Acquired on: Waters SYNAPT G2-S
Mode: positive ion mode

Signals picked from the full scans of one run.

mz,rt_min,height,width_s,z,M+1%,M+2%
560.8707,1.31,1.5e3,29,-,-,-
200.2010,1.31,1.1e3,13,-,-,-
360.8881,1.33,2.2e3,54,-,-,-
388.9011,1.33,2.1e3,14,-,-,-
684.8082,1.33,1.5e3,6,-,-,-
464.8738,1.33,1.2e3,12,-,-,-
490.8127,1.34,2.7e3,5,-,-,-
150.9693,1.34,2.2e3,9,-,-,-
358.8574,1.34,1.8e3,26,-,-,-
636.7715,1.34,1.6e3,14,-,-,-
367.1107,1.34,1.6e3,12,-,-,-
327.2233,1.34,1.5e3,12,-,-,-
213.1465,1.34,1.5e3,7,-,-,-
157.0843,1.34,1.4e3,24,-,-,-
172.9432,1.34,1.2e3,9,-,-,-
539.3961,1.36,3.4e3,52,-,-,-
186.9690,1.36,1.9e3,22,-,-,-
250.9656,1.36,1.6e3,40,-,-,-
118.9467,1.36,1.6e3,19,-,-,-
195.0880,1.36,1.3e3,38,-,-,-
492.8424,1.36,1.3e3,15,-,-,-
378.8576,1.38,1.9e3,21,-,-,-
558.8318,1.38,1.5e3,36,-,-,-
408.8745,1.38,1.4e3,24,-,-,-
494.7833,1.40,1.9e3,28,-,-,-
376.8942,1.40,1.6e3,10,-,-,-
368.8473,1.40,1.3e3,20,-,-,-
402.8374,1.40,1.2e3,7,-,-,-
329.8986,1.41,1.6e3,36,-,-,-
258.8975,1.41,1.6e3,21,-,-,-
471.2874,1.41,1.4e3,17,-,-,-
299.1893,1.45,1.9e3,10,-,-,-
329.2192,1.45,1.5e3,25,-,-,-
232.8883,1.47,2.1e3,7,-,-,-
382.8647,1.47,2.0e3,24,-,-,-
446.8280,1.47,1.8e3,12,-,-,-
394.9162,1.47,1.7e3,10,-,-,-
286.9149,1.47,1.2e3,6,-,-,-
546.7957,1.48,1.4e3,11,-,-,-
411.3979,1.48,1.2e3,15,-,-,-
